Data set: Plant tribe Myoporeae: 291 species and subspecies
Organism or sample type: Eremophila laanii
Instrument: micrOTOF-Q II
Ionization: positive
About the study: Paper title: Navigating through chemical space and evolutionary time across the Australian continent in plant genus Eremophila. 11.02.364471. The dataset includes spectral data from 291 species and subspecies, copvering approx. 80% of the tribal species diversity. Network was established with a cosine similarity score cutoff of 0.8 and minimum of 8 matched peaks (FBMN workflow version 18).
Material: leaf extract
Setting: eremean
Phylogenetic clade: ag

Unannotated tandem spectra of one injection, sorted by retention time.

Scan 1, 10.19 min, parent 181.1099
67.0539 [119] | 69.0339 [67] | 69.0695 [136] | 77.0385 [205]
79.0540 [355] | 81.0694 [201] | 91.0549 [360] | 93.0694 [858]
95.0841 [368] | 97.0637 [100] | 105.0725 [255] | 107.0481 [74]
107.0850 [999] | 108.0867 [94] | 109.1058 [47] | 111.0444 [97]
111.0804 [71] | 117.0677 [47] | 119.0560 [49] | 119.0851 [293]
121.0632 [227] | 121.1008 [481] | 130.0753 [52] | 135.1160 [685]
136.1242 [56] | 139.0752 [85] | 145.0993 [194] | 163.1146 [259]

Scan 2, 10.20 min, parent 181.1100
67.0529 [121] | 69.0333 [92] | 69.0697 [206] | 77.0380 [137]
79.0539 [262] | 81.0701 [198] | 83.0486 [56] | 91.0533 [253]
93.0705 [752] | 95.0852 [440] | 97.0667 [82] | 105.0699 [230]
107.0477 [98] | 107.0853 [999] | 108.0911 [72] | 117.0693 [64]
119.0864 [210] | 120.0931 [90] | 121.0646 [211] | 121.1005 [528]
122.1047 [60] | 125.0565 [79] | 135.1162 [657] | 136.1278 [63]
139.0765 [151] | 145.1024 [240] | 148.0864 [61] | 163.1105 [222]

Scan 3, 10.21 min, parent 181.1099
67.0547 [121] | 69.0693 [93] | 77.0377 [158] | 79.0540 [390]
81.0697 [224] | 83.0508 [58] | 83.0860 [74] | 91.0548 [290]
93.0702 [707] | 95.0851 [441] | 97.0659 [89] | 105.0704 [198]
106.0725 [57] | 107.0486 [54] | 107.0847 [999] | 111.0416 [85]
117.0669 [64] | 119.0855 [169] | 121.0665 [122] | 121.0998 [447]
123.0790 [52] | 125.0571 [91] | 130.0760 [62] | 135.0793 [51]
135.1159 [593] | 139.0740 [104] | 145.0988 [192] | 163.1130 [230]

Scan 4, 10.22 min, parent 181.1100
67.0531 [125] | 69.0345 [95] | 69.0695 [136] | 77.0378 [223]
79.0543 [467] | 81.0691 [327] | 91.0550 [309] | 93.0698 [832]
95.0852 [419] | 97.0641 [74] | 105.0705 [242] | 107.0491 [87]
107.0859 [999] | 109.0609 [75] | 111.0460 [100] | 117.0660 [77]
119.0846 [193] | 120.0909 [73] | 121.0629 [263] | 121.1006 [576]
123.0821 [78] | 125.0589 [136] | 135.1157 [818] | 139.0758 [129]
140.0806 [73] | 145.1014 [159] | 148.0864 [93] | 163.1099 [300]

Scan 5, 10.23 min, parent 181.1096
67.0540 [78] | 69.0308 [45] | 69.0692 [117] | 77.0373 [161]
79.0534 [437] | 81.0711 [202] | 91.0552 [283] | 93.0698 [759]
94.0770 [50] | 95.0840 [370] | 97.0654 [84] | 105.0702 [249]
107.0482 [126] | 107.0849 [999] | 108.0926 [69] | 109.1026 [44]
119.0834 [169] | 120.0911 [80] | 121.0639 [143] | 121.1002 [454]
123.0796 [75] | 125.0587 [50] | 135.1166 [567] | 136.1185 [83]
139.0712 [151] | 145.0995 [197] | 153.1240 [54] | 163.1133 [221]

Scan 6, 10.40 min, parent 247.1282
79.0523 [71] | 83.0487 [999] | 91.0587 [37] | 95.0124 [39]
107.0917 [37] | 117.0706 [59] | 119.0857 [112] | 135.0871 [151]
145.0592 [89] | 163.0778 [134]

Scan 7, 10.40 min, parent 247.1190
79.0531 [86] | 83.0485 [999] | 84.0535 [64] | 93.0674 [38]
117.0675 [116] | 119.0897 [47] | 135.0790 [105] | 136.0954 [32]
163.0746 [239] | 173.0543 [46]

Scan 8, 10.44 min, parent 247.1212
83.0489 [999] | 84.0530 [54] | 85.0517 [42] | 91.0541 [40]
95.0126 [61] | 117.0688 [112] | 119.0830 [46] | 135.0820 [106]
163.0758 [146]

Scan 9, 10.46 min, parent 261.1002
83.0486 [999] | 84.0509 [75] | 85.0268 [47] | 95.0126 [894]
95.0854 [118] | 96.0146 [40] | 119.0146 [64] | 119.0780 [32]
151.0781 [32] | 177.0533 [142] | 205.0512 [40]

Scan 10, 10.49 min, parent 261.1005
83.0488 [999] | 84.0528 [58] | 85.0281 [40] | 95.0133 [721]
95.0857 [119] | 96.0157 [47] | 119.0121 [67] | 123.0780 [30]
137.0202 [42] | 151.0761 [74] | 177.0529 [136] | 205.0501 [31]

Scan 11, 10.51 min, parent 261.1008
83.0487 [999] | 84.0560 [38] | 95.0128 [765] | 95.0847 [114]
96.0150 [38] | 119.0145 [47] | 123.0775 [30] | 137.0228 [56]
151.0745 [92] | 177.0538 [136] | 205.0487 [35]

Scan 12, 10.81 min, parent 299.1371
69.0686 [76] | 81.0676 [62] | 83.0490 [999] | 85.0627 [208]
97.0623 [106] | 99.0439 [54] | 101.0620 [73] | 113.0571 [157]
115.0388 [57] | 123.0585 [72] | 132.0845 [54] | 138.0600 [55]
139.0402 [120] | 141.0525 [283] | 155.0788 [79] | 163.0385 [54]
165.0534 [72] | 183.0692 [151] | 201.0738 [65]

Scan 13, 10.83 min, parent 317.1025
83.0490 [999] | 84.0539 [34] | 95.0510 [55] | 97.0647 [37]
125.0590 [69] | 219.0427 [293] | 220.0380 [82] | 221.0379 [142]

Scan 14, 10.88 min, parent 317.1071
79.0550 [58] | 81.0782 [33] | 83.0491 [999] | 84.0524 [136]
95.0477 [34] | 97.0570 [40] | 123.0435 [37] | 125.0588 [59]
147.0416 [48] | 165.0527 [34] | 211.0468 [42] | 219.0431 [408]
220.0561 [35] | 221.0350 [156] | 227.0736 [40]

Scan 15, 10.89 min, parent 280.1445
79.0522 [63] | 81.0682 [40] | 83.0493 [999] | 84.0556 [69]
93.0712 [40] | 95.0455 [63] | 99.0805 [45] | 111.0527 [52]
133.0603 [185] | 135.0828 [46] | 139.0739 [46] | 147.0777 [105]
183.0734 [56] | 199.1120 [43]

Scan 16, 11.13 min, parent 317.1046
67.0532 [52] | 79.0532 [51] | 81.0346 [69] | 83.0484 [999]
84.0501 [53] | 85.0623 [54] | 95.0460 [157] | 97.1060 [48]
113.0177 [54] | 123.0430 [80] | 165.0544 [48] | 173.0319 [168]
174.0382 [45] | 203.0253 [43] | 219.0454 [252] | 220.0470 [78]
221.0295 [51]

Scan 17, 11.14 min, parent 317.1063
79.0533 [51] | 81.0913 [37] | 83.0487 [999] | 84.0520 [75]
95.0477 [105] | 107.1043 [39] | 113.0149 [50] | 123.0412 [79]
123.0749 [39] | 141.0062 [54] | 145.0976 [39] | 165.0577 [52]
165.1078 [38] | 173.0377 [82] | 201.0331 [42] | 219.0430 [215]
219.1280 [33] | 220.0480 [36] | 221.0409 [87] | 223.1182 [37]

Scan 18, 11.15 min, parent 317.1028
61.0275 [37] | 67.0538 [79] | 83.0491 [999] | 84.0536 [53]
85.0732 [38] | 95.0492 [130] | 113.0165 [82] | 115.0140 [31]
117.0221 [39] | 123.0439 [84] | 173.0342 [150] | 175.0281 [39]
183.0329 [30] | 201.0306 [51] | 219.0422 [462] | 220.0416 [60]
221.0334 [115]

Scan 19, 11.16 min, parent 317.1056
67.0564 [42] | 79.0544 [43] | 81.0324 [66] | 83.0488 [999]
95.0498 [102] | 113.0159 [78] | 123.0445 [48] | 141.0072 [42]
173.0349 [128] | 175.0300 [33] | 201.0315 [51] | 219.0415 [278]
221.0392 [93]

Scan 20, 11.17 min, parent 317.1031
67.0548 [44] | 79.0524 [64] | 83.0492 [999] | 84.0520 [39]
95.0494 [134] | 101.0599 [47] | 113.0149 [82] | 123.0449 [65]
141.0108 [33] | 159.0196 [37] | 173.0366 [129] | 201.0305 [94]
219.0414 [352] | 221.0408 [94]

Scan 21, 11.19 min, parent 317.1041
67.0558 [30] | 79.0534 [62] | 83.0489 [999] | 84.0523 [39]
95.0473 [109] | 113.0149 [36] | 123.0436 [40] | 141.0083 [40]
173.0349 [112] | 201.0296 [38] | 219.0449 [295] | 220.0441 [41]
221.0415 [78]

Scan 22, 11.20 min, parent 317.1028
83.0493 [999] | 84.0515 [70] | 95.0489 [103] | 101.0603 [44]
113.0156 [63] | 123.0435 [44] | 173.0372 [124] | 201.0269 [61]
219.0428 [315] | 220.0419 [34] | 221.0392 [73]

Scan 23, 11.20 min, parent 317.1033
67.0543 [30] | 79.0517 [44] | 83.0487 [999] | 84.0520 [93]
95.0489 [132] | 113.0153 [54] | 123.0430 [91] | 141.0111 [31]
173.0378 [116] | 175.0371 [30] | 201.0325 [57] | 219.0428 [374]
221.0411 [103]

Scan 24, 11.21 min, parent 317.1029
67.0562 [48] | 79.0541 [44] | 83.0489 [999] | 84.0536 [39]
95.0504 [113] | 113.0156 [41] | 123.0446 [45] | 173.0363 [101]
201.0287 [44] | 219.0427 [281] | 220.0413 [34] | 221.0380 [80]

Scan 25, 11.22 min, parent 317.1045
67.0519 [39] | 79.0549 [57] | 83.0485 [999] | 84.0499 [35]
95.0493 [109] | 101.0578 [31] | 113.0149 [57] | 123.0454 [47]
141.0107 [37] | 173.0355 [151] | 175.0335 [31] | 201.0301 [57]
219.0413 [322] | 221.0414 [77]

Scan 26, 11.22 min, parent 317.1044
79.0541 [43] | 81.0342 [31] | 83.0485 [999] | 84.0519 [42]
95.0490 [121] | 101.0600 [38] | 113.0145 [54] | 123.0436 [77]
173.0347 [132] | 175.0326 [58] | 201.0317 [49] | 219.0408 [228]
220.0415 [47] | 221.0407 [61]

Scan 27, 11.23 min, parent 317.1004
67.0544 [63] | 79.0538 [50] | 83.0487 [999] | 84.0535 [62]
95.0481 [108] | 101.0601 [32] | 113.0154 [37] | 123.0437 [46]
173.0381 [125] | 174.0395 [34] | 201.0286 [64] | 219.0437 [327]
221.0406 [100]

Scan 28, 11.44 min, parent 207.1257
79.0547 [45] | 81.0693 [78] | 83.0484 [999] | 84.0517 [123]
107.0836 [89] | 109.0625 [246] | 121.0994 [68]

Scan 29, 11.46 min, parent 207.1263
81.0691 [145] | 83.0495 [999] | 84.0540 [74] | 105.0769 [48]
109.0661 [461] | 121.1013 [63] | 136.1230 [47]

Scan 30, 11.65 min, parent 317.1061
79.0568 [155] | 83.0495 [999] | 95.0866 [50] | 97.0625 [58]
123.0431 [105] | 125.0241 [74] | 125.0592 [101] | 219.0399 [781]
221.0368 [293]

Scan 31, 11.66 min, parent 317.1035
79.0524 [202] | 83.0492 [999] | 123.0438 [144] | 141.0112 [44]
219.0423 [723] | 221.0392 [161]

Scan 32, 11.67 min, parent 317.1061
79.0521 [80] | 82.0801 [51] | 83.0479 [999] | 97.0662 [54]
105.0421 [58] | 145.0974 [51] | 219.0408 [494] | 220.0628 [71]
221.0418 [172]

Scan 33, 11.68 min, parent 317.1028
81.0715 [54] | 83.0487 [999] | 85.0587 [62] | 123.0447 [63]
125.0564 [63] | 141.0134 [66] | 219.0389 [517] | 220.0460 [85]
221.0354 [208]

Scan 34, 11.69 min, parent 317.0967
67.0541 [46] | 79.0583 [119] | 81.0672 [48] | 83.0480 [999]
97.0611 [55] | 123.0442 [52] | 125.0580 [70] | 141.0517 [55]
164.8515 [46] | 185.0587 [54] | 201.0282 [68] | 219.0413 [482]
219.0824 [95] | 220.0423 [47] | 221.0400 [144]

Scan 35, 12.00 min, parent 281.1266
69.0674 [33] | 79.0525 [105] | 81.0687 [80] | 83.0164 [31]
83.0489 [999] | 83.0846 [50] | 84.0502 [79] | 93.0802 [39]
95.0111 [69] | 96.0171 [37] | 105.0703 [34] | 107.0489 [42]
107.0844 [55] | 121.0635 [35] | 122.1124 [37] | 123.0375 [34]
135.0804 [79] | 153.0940 [33] | 181.0932 [50] | 183.0648 [348]
184.0644 [51] | 184.1116 [38]

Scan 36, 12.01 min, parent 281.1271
69.0757 [34] | 77.0371 [30] | 79.0546 [48] | 81.0682 [77]
83.0496 [999] | 83.0865 [31] | 84.0544 [57] | 91.0604 [41]
93.0712 [128] | 101.0245 [32] | 101.0575 [115] | 105.0698 [37]
107.0810 [86] | 121.0646 [48] | 123.0412 [48] | 125.0208 [50]
135.0792 [144] | 153.0474 [31] | 183.0655 [446] | 184.0710 [52]

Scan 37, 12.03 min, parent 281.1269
79.0566 [37] | 81.0700 [44] | 83.0493 [999] | 84.0523 [42]
91.0550 [33] | 93.0689 [44] | 95.0507 [53] | 97.0683 [63]
101.0593 [39] | 107.0866 [95] | 121.0692 [48] | 121.0996 [32]
125.0631 [30] | 135.0805 [149] | 181.0835 [36] | 183.0653 [480]
184.0665 [75]

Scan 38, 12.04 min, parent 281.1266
78.0075 [37] | 79.0537 [55] | 81.0684 [67] | 83.0495 [999]
84.0515 [55] | 91.0537 [38] | 91.0775 [34] | 93.0695 [67]
99.0447 [46] | 101.0579 [47] | 107.0842 [125] | 109.0620 [37]
111.0842 [32] | 121.0674 [33] | 121.1046 [31] | 125.0238 [35]
125.0592 [42] | 135.0811 [68] | 137.0606 [37] | 163.0829 [34]
183.0683 [261] | 184.0655 [41]

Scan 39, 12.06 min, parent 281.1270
79.0522 [75] | 81.0693 [104] | 83.0486 [999] | 84.0520 [86]
91.0552 [42] | 93.0673 [67] | 95.0528 [40] | 101.0570 [56]
107.0815 [70] | 121.0660 [40] | 121.1000 [45] | 125.0214 [41]
135.0797 [55] | 183.0628 [331] | 184.0697 [39] | 184.1330 [38]

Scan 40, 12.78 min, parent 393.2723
83.0467 [34] | 292.2529 [48] | 294.1825 [38] | 359.3334 [46]
376.2608 [999] | 377.2608 [224] | 377.3972 [35] | 378.2839 [48]

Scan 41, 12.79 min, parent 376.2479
126.0531 [79] | 209.1304 [360] | 210.1264 [109] | 218.1179 [103]
261.1800 [79] | 275.1819 [82] | 292.2020 [408] | 293.1949 [358]
294.1928 [131] | 302.1854 [999] | 303.1876 [95] | 335.9895 [87]
358.2546 [100]

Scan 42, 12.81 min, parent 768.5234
376.2578 [999] | 377.2625 [184] | 377.3324 [36] | 378.2844 [32]
393.2878 [693] | 394.2795 [165] | 394.3358 [58] | 395.2938 [51]

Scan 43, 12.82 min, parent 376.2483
126.0546 [60] | 208.1463 [98] | 209.1294 [398] | 210.1233 [73]
218.1365 [128] | 219.1178 [99] | 274.1891 [48] | 275.1736 [124]
292.2015 [796] | 293.1874 [692] | 294.1939 [131] | 295.1876 [46]
302.1859 [999] | 303.1928 [238] | 358.2528 [266] | 359.2520 [61]

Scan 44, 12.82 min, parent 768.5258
376.2588 [999] | 377.2589 [235] | 378.2772 [38] | 393.2852 [662]
394.2864 [191] | 395.2833 [50]

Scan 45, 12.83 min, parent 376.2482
209.1282 [353] | 210.1214 [61] | 218.1275 [100] | 219.1161 [44]
275.1707 [152] | 292.2029 [696] | 293.1892 [562] | 294.1889 [113]
302.1863 [999] | 303.1895 [158] | 358.2538 [113]

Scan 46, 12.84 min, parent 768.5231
376.2590 [999] | 377.2611 [225] | 378.2708 [35] | 393.2862 [655]
394.2863 [200]

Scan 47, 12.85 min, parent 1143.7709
376.2464 [78] | 376.3104 [32] | 393.2857 [999] | 394.2881 [317]
395.3062 [60] | 751.5255 [70] | 751.5931 [74] | 752.5540 [31]
768.5409 [181] | 769.5388 [125] | 769.6227 [69]

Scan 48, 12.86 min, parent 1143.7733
376.2628 [99] | 393.2852 [999] | 394.2903 [316] | 395.2891 [66]
395.4319 [32] | 638.5399 [40] | 751.5049 [100] | 752.5165 [44]
768.5495 [224] | 769.5430 [125] | 769.6458 [33]

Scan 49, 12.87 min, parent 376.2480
209.1290 [310] | 210.1055 [51] | 218.1270 [87] | 275.1790 [119]
292.2013 [762] | 293.1879 [801] | 294.1885 [120] | 302.1872 [999]
303.1866 [219] | 358.2486 [159] | 359.2493 [78]

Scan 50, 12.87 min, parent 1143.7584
376.2592 [83] | 393.2850 [999] | 394.2903 [299] | 666.4785 [33]
751.5069 [75] | 751.6469 [32] | 752.5133 [97] | 768.5452 [180]
768.6782 [31] | 769.5327 [89]

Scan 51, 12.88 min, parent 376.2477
209.1289 [368] | 210.1304 [119] | 218.1244 [106] | 219.1230 [67]
275.1766 [137] | 292.2019 [844] | 293.1894 [701] | 294.1912 [129]
302.1862 [999] | 303.1930 [202] | 358.2480 [215]
